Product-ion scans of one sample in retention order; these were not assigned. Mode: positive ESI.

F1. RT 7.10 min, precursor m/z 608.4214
164.9195	12
213.0079	14
216.9270	15
553.3633	13
559.5629	17
577.5087	13
605.4700	19
605.6223	12
606.4496	15
608.4149	100

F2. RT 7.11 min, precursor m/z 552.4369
142.9366	13
145.0977	5
173.1328	8
185.1271	6
198.8611	6
460.3754	18
461.3737	15
511.2743	7
550.6302	100
552.4313	23

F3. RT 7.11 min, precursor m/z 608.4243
80.9479	10
142.9375	10
196.8600	11
202.0930	10
226.9474	10
293.1646	10
377.2844	10
548.4870	11
605.4629	10
608.4215	100

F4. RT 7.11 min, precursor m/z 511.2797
140.0702	11
142.9378	100
216.9262	10
256.2615	13
273.1779	14
274.8616	12
310.3074	11
390.9454	12
469.0937	11
509.5027	26

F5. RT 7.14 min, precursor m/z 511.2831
80.9462	8
82.9416	7
142.9360	100
216.9194	15
254.2391	11
271.0498	7
274.8710	8
374.2386	7
444.1507	7
509.2509	16

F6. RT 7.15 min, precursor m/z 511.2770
107.9677	17
142.9364	100
190.9263	9
195.0740	11
270.9580	8
287.0425	8
298.8255	8
333.1994	8
356.9681	8
509.3414	12

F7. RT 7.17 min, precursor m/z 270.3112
82.9401	7
90.9709	4
99.0797	7
184.2024	4
186.2337	8
213.1218	11
246.9720	4
255.2240	13
270.3126	100

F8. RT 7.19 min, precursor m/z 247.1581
80.9470	13
107.9669	3
124.0864	100
124.1299	4
125.0895	10
148.0904	4
149.0849	3
165.1026	4
181.9748	4

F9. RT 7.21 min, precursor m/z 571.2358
164.8916	8
164.9180	100
166.9229	12
174.9659	9
200.8944	25
334.8391	11
445.8858	8
530.0707	8
552.9562	9
569.3865	11

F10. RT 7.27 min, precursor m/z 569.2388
107.9695	9
142.9382	17
164.9192	100
166.9151	10
175.1063	7
200.8966	12
202.8935	14
228.9241	7
249.8588	9
278.8775	7

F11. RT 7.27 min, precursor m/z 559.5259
80.9474	68
90.9772	64
118.9757	61
146.9993	54
158.9644	100
254.8194	50
352.8671	46
394.9526	61
503.0733	57
515.9918	71

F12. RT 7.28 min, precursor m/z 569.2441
82.9430	11
107.9202	9
107.9636	8
111.0788	8
164.9200	100
166.9148	12
200.8621	8
200.9007	41
206.8911	14
566.3755	9

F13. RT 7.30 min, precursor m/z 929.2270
82.9454	15
225.0467	14
326.0630	11
342.0161	17
356.0746	14
371.0999	33
372.0981	14
445.1142	13
512.8145	13
929.2319	100

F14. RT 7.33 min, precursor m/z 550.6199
80.9400	10
142.9381	100
181.0930	9
256.8199	12
298.3465	26
460.9867	9
511.2759	42
512.2935	13
529.3012	10
548.6191	9

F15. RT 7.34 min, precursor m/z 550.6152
80.9475	16
142.9373	100
218.9165	7
257.9598	9
285.1122	8
298.3439	22
298.8161	7
412.8856	8
511.2881	30
511.3288	11

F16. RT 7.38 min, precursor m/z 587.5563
90.9782	21
159.1225	12
216.9235	13
282.9787	10
319.0090	12
365.8134	13
415.0481	12
459.1562	10
585.4501	80
587.5500	100

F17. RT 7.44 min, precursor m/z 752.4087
198.8657	18
216.9185	24
264.2657	23
384.8459	15
458.7777	15
709.3870	100
710.3894	55
711.3755	80
712.3804	15
713.3755	14

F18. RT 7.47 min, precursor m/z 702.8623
140.0695	11
200.9527	17
223.9128	11
226.9487	100
244.9263	15
300.8901	14
319.8933	11
362.9322	11
430.9091	69
498.8954	16

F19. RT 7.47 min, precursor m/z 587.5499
158.9594	17
200.9905	11
216.9176	16
226.9498	13
249.9096	14
389.8884	8
439.2020	11
448.8774	11
584.5414	10
587.5509	100

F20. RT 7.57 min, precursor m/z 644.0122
110.0671	8
173.8901	9
175.8872	10
224.8928	9
313.8845	9
411.2076	18
482.2214	10
566.7288	9
602.4455	9
644.0089	100

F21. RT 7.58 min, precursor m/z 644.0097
100.0371	9
140.9140	8
156.8844	8
214.9120	11
230.9584	8
300.1882	11
373.2057	8
554.7028	12
586.4756	9
644.0116	100

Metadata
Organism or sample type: Homo sapiens
Mass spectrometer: maXis
Title: DrugMetabolism
Tags: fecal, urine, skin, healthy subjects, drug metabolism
